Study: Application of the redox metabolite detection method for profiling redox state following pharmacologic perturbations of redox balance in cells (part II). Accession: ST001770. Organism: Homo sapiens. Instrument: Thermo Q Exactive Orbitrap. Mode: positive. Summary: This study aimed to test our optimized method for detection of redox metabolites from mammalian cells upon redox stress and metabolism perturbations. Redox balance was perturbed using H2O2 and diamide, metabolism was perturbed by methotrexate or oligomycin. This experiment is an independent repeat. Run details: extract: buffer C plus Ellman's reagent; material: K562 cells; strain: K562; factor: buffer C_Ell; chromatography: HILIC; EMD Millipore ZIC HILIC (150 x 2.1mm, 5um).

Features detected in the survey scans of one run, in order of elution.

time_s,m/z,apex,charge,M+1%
433,253.115,2.7e5,-,-
433,310.106,2.6e5,-,-
433,418.960,2.2e5,-,-
433,255.008,2.0e5,-,-
433,406.125,1.7e5,-,-
433,219.174,1.7e5,-,-
433,328.011,1.6e5,-,-
433,483.229,1.5e5,-,-
435,211.105,1.0e6,-,-
435,160.097,7.3e5,-,-
435,786.163,6.6e5,-,-
435,236.998,3.7e5,-,-
435,121.081,3.3e5,-,-
435,154.044,3.2e5,-,-
435,75.076,2.9e5,-,-
435,227.079,2.7e5,-,-
435,234.982,2.7e5,-,-
435,433.330,2.4e5,-,-
435,461.107,1.8e5,-,-
435,444.067,1.4e5,-,-
435,442.070,1.3e5,-,-
435,136.021,1.2e5,-,-
435,808.142,1.2e5,-,-
437,116.084,5.6e5,-,-
437,117.077,5.3e5,-,-
437,116.078,4.2e5,-,-
437,144.102,2.7e5,-,-
437,409.268,2.1e5,-,-
437,786.598,2.1e5,-,-
437,179.106,1.4e5,-,-
437,83.060,1.1e5,-,-
440,575.129,8.6e5,1,31
440,249.184,4.6e5,-,-
440,116.082,3.1e5,-,-
440,597.110,2.3e5,-,-
440,536.165,2.3e5,-,-
440,119.085,1.9e5,-,-
440,391.283,1.8e5,-,-
440,450.153,1.7e5,-,-
440,320.180,1.4e5,-,-
440,86.096,1.4e5,-,-
440,363.090,1.1e5,-,-
440,222.043,8.2e4,-,-
442,455.178,8.9e5,1,23
442,372.958,3.1e5,-,-
442,172.120,2.6e5,-,-
442,381.179,2.1e5,-,-
442,378.139,1.8e5,-,-
442,371.150,1.8e5,-,-
442,171.138,1.7e5,-,-
442,244.165,1.2e5,-,-
442,325.143,9.8e4,-,-
442,163.075,6.7e4,-,-
444,226.045,9.5e5,-,-
444,285.057,5.6e5,-,-
444,145.099,5.3e5,-,-
444,121.065,4.8e5,-,-
444,171.090,4.0e5,-,-
444,126.102,3.1e5,-,-
444,118.065,2.4e5,-,-
444,171.074,2.2e5,-,-
444,207.105,2.1e5,-,-
444,394.940,2.0e5,-,-
444,344.133,1.9e5,-,-
444,273.107,1.8e5,-,-
444,107.049,1.8e5,-,-
444,139.123,1.4e5,-,-
444,123.055,1.3e5,-,-
444,440.205,1.3e5,-,-
444,182.146,1.2e5,-,-
444,782.563,1.1e5,-,-
444,214.099,1.1e5,-,-
444,225.084,1.0e5,-,-
444,212.105,9.9e4,-,-
444,174.019,9.6e4,-,-
444,310.150,9.5e4,-,-
444,746.602,9.0e4,-,-
444,114.055,7.7e4,-,-
444,121.040,7.4e4,-,-
444,203.102,6.6e4,-,-
446,188.101,8.9e5,-,-
446,263.076,5.8e5,1,15
446,219.097,3.8e5,-,-
446,148.047,3.7e5,-,-
446,183.078,3.0e5,-,-
446,142.096,2.8e5,-,-
446,137.060,2.2e5,-,-
446,236.072,1.8e5,-,-
446,301.031,1.7e5,-,-
446,113.107,1.5e5,-,-
446,215.064,1.4e5,-,-
446,130.067,1.3e5,-,-
446,241.079,1.2e5,-,-
446,187.107,1.2e5,-,-
446,444.149,1.2e5,-,-
446,462.146,1.2e5,-,-
446,366.115,1.0e5,-,-
446,375.042,1.0e5,-,-
446,250.188,8.5e4,-,-
446,122.081,8.0e4,-,-
446,436.341,7.7e4,-,-
446,160.108,6.6e4,-,-
446,238.180,6.2e4,-,-
448,174.085,6.7e5,-,-
448,277.089,4.0e5,-,-
448,182.088,4.0e5,-,-
448,175.058,2.6e5,-,-
448,220.037,2.6e5,-,-
448,191.105,2.0e5,-,-
448,245.065,1.7e5,-,-
448,91.054,1.6e5,-,-
448,203.223,1.5e5,-,-
448,496.145,1.3e5,-,-
448,429.100,1.3e5,-,-
448,288.202,1.1e5,-,-
448,147.162,1.1e5,-,-
448,159.117,1.0e5,-,-
448,401.100,9.8e4,-,-
448,227.048,9.3e4,-,-
448,184.181,9.2e4,-,-
448,261.054,8.7e4,-,-
448,132.065,8.2e4,-,-
448,111.055,6.9e4,-,-
448,158.081,5.4e4,-,-
450,308.133,1.8e5,-,-
450,131.162,1.6e5,-,-
450,248.016,1.3e5,-,-
450,237.196,1.3e5,-,-
450,128.070,1.1e5,-,-
450,167.059,1.1e5,-,-
450,198.076,1.0e5,-,-
450,488.357,9.0e4,-,-
450,248.026,8.4e4,-,-
450,532.438,8.3e4,-,-
450,160.043,7.7e4,-,-
450,620.434,7.3e4,-,-
450,144.987,5.7e4,-,-
450,451.302,5.5e4,-,-
453,428.274,1.3e5,-,-
453,260.196,1.2e5,-,-
453,448.363,1.2e5,-,-
453,133.061,1.0e5,-,-
453,150.058,9.1e4,-,-
453,130.142,8.4e4,-,-
453,399.249,7.7e4,-,-
453,156.987,7.2e4,-,-
453,130.086,6.9e4,-,-
453,272.112,6.7e4,-,-
453,125.036,6.2e4,-,-
453,227.102,5.1e4,-,-
455,189.087,2.2e5,-,-
455,210.196,8.5e4,-,-
455,149.100,6.8e4,-,-
455,184.073,6.4e4,-,-
457,161.092,1.4e5,-,-
457,146.092,1.2e5,-,-
457,285.091,9.5e4,-,-
457,144.138,8.1e4,-,-
457,205.086,7.9e4,-,-
457,148.060,6.2e4,-,-
457,193.053,5.9e4,-,-
457,193.133,5.3e4,-,-
459,276.144,4.1e5,-,-
459,128.953,1.7e5,-,-
459,431.384,1.3e5,-,-
459,102.091,1.2e5,-,-
459,235.128,1.1e5,-,-
459,144.065,1.1e5,-,-
459,358.233,9.1e4,-,-
459,172.152,8.9e4,-,-
459,450.022,8.1e4,-,-
459,746.603,5.6e4,-,-
461,163.109,6.1e5,-,-
461,233.063,4.9e5,-,-
461,162.167,3.0e5,-,-
461,417.208,1.8e5,-,-
461,224.058,1.4e5,-,-
461,285.082,1.4e5,-,-
461,153.041,1.1e5,-,-
461,186.076,9.2e4,-,-
461,203.183,8.8e4,-,-
461,186.160,8.4e4,-,-
461,83.060,8.3e4,-,-
461,169.133,8.1e4,-,-
461,360.361,6.7e4,-,-
461,82.014,6.0e4,-,-
463,162.122,4.3e5,-,-
463,163.042,1.5e5,-,-
463,162.096,1.5e5,-,-
463,162.125,1.4e5,-,-
463,139.050,1.2e5,-,-
463,252.095,1.1e5,-,-
463,253.129,9.9e4,-,-
463,532.384,9.3e4,-,-
463,229.079,9.3e4,-,-
463,664.459,8.2e4,-,-
463,213.094,7.2e4,-,-
466,162.100,2.8e5,-,-
466,279.101,2.7e5,-,-
466,230.113,1.6e5,-,-
466,283.000,1.6e5,-,-
466,307.064,1.5e5,-,-
466,610.182,1.2e5,-,-
466,151.096,1.1e5,-,-
466,171.089,1.1e5,-,-
466,304.982,1.0e5,-,-
466,227.175,9.4e4,-,-
466,172.169,9.1e4,-,-
466,191.066,8.8e4,-,-
466,260.074,7.6e4,-,-
468,230.186,2.7e5,-,-
468,371.112,2.1e5,-,-
468,229.093,1.2e5,-,-
468,173.055,9.1e4,-,-
468,100.039,7.1e4,-,-
470,392.192,2.6e5,-,-
470,832.113,2.5e5,-,-
470,129.066,1.8e5,-,-
470,251.075,1.4e5,-,-
470,264.107,1.4e5,-,-
470,100.112,1.0e5,-,-
470,488.176,7.8e4,-,-
470,126.055,7.3e4,-,-
470,261.144,6.9e4,-,-
470,624.170,6.6e4,-,-
470,154.134,5.2e4,-,-
472,277.089,1.1e6,1,10
472,236.014,3.9e5,-,-
472,213.063,3.3e5,-,-
472,112.076,2.4e5,-,-
472,89.034,2.3e5,-,-
472,405.569,2.1e5,-,-
472,226.025,1.6e5,-,-
472,294.054,1.5e5,-,-
472,532.084,1.4e5,-,-
472,225.098,1.3e5,-,-
472,854.093,1.1e5,-,-
472,252.107,1.1e5,-,-
472,134.081,1.0e5,-,-
472,176.105,1.0e5,-,-
472,230.006,9.9e4,-,-
472,407.110,9.8e4,-,-
472,160.097,8.4e4,-,-
472,596.216,8.2e4,-,-
472,429.056,7.9e4,-,-
472,157.097,7.2e4,-,-
474,156.102,8.9e5,1,10
474,145.049,7.8e5,-,-
474,391.101,7.3e5,1,13
474,198.097,7.1e5,-,-
474,219.026,6.7e5,-,-
474,127.039,4.4e5,-,-
474,85.028,4.2e5,-,-
474,261.120,3.9e5,-,-
474,193.094,3.0e5,-,-
474,220.070,2.3e5,-,-
474,274.187,2.2e5,-,-
474,386.146,2.0e5,-,-
474,413.083,2.0e5,-,-
474,390.105,1.9e5,-,-
474,414.140,1.8e5,-,-
474,163.060,1.6e5,-,-
474,221.113,1.3e5,-,-
474,316.187,1.3e5,-,-
474,281.029,1.1e5,-,-
474,130.142,1.1e5,-,-
474,414.177,1.0e5,-,-
474,401.113,9.7e4,-,-
474,590.123,9.0e4,-,-
474,407.075,8.0e4,-,-
474,184.181,7.9e4,-,-
474,189.123,7.8e4,-,-
474,307.026,7.5e4,-,-
474,589.091,6.9e4,-,-
474,195.074,6.9e4,-,-
474,304.248,6.6e4,-,-
476,376.026,8.0e5,-,-
476,241.129,7.4e5,1,8
476,147.022,6.8e5,-,-
476,249.107,4.2e5,-,-
476,405.189,2.3e5,-,-
476,130.086,2.1e5,-,-
476,203.139,1.6e5,-,-
476,143.081,1.4e5,-,-
476,328.105,1.3e5,-,-
476,399.080,1.2e5,-,-
476,389.214,1.2e5,-,-
476,256.081,1.2e5,-,-
476,222.097,1.1e5,-,-
476,591.107,9.8e4,-,-
476,149.100,8.1e4,-,-
476,251.185,7.7e4,-,-
476,284.135,7.3e4,-,-
476,664.460,6.0e4,-,-
479,330.058,8.0e4,-,-
479,269.124,7.8e4,-,-
479,246.108,7.7e4,-,-
481,244.129,9.0e5,1,12
481,149.027,7.5e5,-,-
481,314.084,7.4e5,1,11
481,274.091,5.6e5,1,13
481,204.009,2.4e5,-,-
481,210.017,1.3e5,-,-
481,337.160,9.7e4,-,-
481,215.223,7.6e4,-,-
481,205.086,7.4e4,-,-
481,355.233,7.2e4,-,-
481,333.030,6.8e4,-,-
481,238.070,6.2e4,-,-
483,226.082,1.4e5,-,-
483,243.108,1.1e5,-,-
483,471.292,1.0e5,-,-
483,287.134,9.3e4,-,-
483,159.117,8.7e4,-,-
483,210.196,8.2e4,-,-
483,102.055,7.8e4,-,-
483,172.067,7.0e4,-,-
483,128.953,6.3e4,-,-
485,236.149,2.4e5,-,-
485,288.166,1.5e5,-,-
485,238.180,5.3e4,-,-
485,317.145,5.0e4,-,-
487,224.112,2.1e5,-,-
487,209.003,2.0e5,-,-
487,377.030,1.3e5,-,-
487,242.123,1.2e5,-,-
487,225.048,1.1e5,-,-
487,537.166,7.5e4,-,-
487,111.055,6.4e4,-,-
487,83.060,6.2e4,-,-
490,247.128,7.2e5,1,10
490,530.997,4.7e5,-,-
490,207.086,1.8e5,-,-
490,406.131,1.8e5,-,-
490,117.066,1.7e5,-,-
490,231.145,1.7e5,-,-
490,203.066,1.6e5,-,-
490,146.980,1.3e5,-,-
490,270.154,1.3e5,-,-
490,261.108,1.0e5,-,-
490,125.071,1.0e5,-,-
490,243.097,9.6e4,-,-
490,100.076,9.5e4,-,-
490,198.128,7.7e4,-,-
490,664.460,6.5e4,-,-
490,229.129,6.4e4,-,-
490,227.175,6.1e4,-,-
490,116.107,6.0e4,-,-
490,283.122,5.3e4,-,-
490,358.233,5.1e4,-,-
492,344.090,1.0e6,1,17
492,204.086,4.6e5,-,-
492,361.207,4.5e5,1,15
492,276.144,2.4e5,-,-
492,213.015,1.9e5,-,-
492,276.050,1.2e5,-,-
492,283.139,1.2e5,-,-
492,375.223,1.1e5,-,-
492,444.244,1.1e5,-,-
492,221.113,1.0e5,-,-
492,464.373,9.9e4,-,-
492,186.076,9.5e4,-,-
492,396.136,9.2e4,-,-
492,127.050,8.9e4,-,-
492,372.065,8.3e4,-,-
492,206.102,8.3e4,-,-
492,466.175,8.2e4,-,-
492,291.021,8.0e4,-,-
492,164.994,7.4e4,-,-
492,234.997,7.3e4,-,-
492,200.103,6.8e4,-,-
492,163.075,6.5e4,-,-
492,436.341,5.5e4,-,-
492,169.133,5.3e4,-,-
494,269.039,1.1e6,-,-
494,398.008,3.9e5,-,-
494,227.102,3.5e5,-,-
494,395.132,2.0e5,-,-
494,565.054,1.7e5,-,-
494,208.169,1.3e5,-,-
494,123.040,1.3e5,-,-
494,378.022,7.8e4,-,-
494,175.043,7.6e4,-,-
494,213.094,6.4e4,-,-
494,225.196,6.1e4,-,-
496,259.092,9.2e5,1,9
496,260.123,2.4e5,-,-
496,256.092,1.9e5,-,-
496,97.991,1.6e5,-,-
496,365.050,1.5e5,-,-
496,428.122,1.4e5,-,-
496,411.092,1.4e5,-,-
496,256.064,1.4e5,-,-
496,345.187,1.1e5,-,-
496,661.982,1.1e5,-,-
496,694.022,1.1e5,-,-
496,101.107,1.1e5,-,-
496,399.250,8.2e4,-,-
496,374.154,7.4e4,-,-
496,98.984,7.3e4,-,-
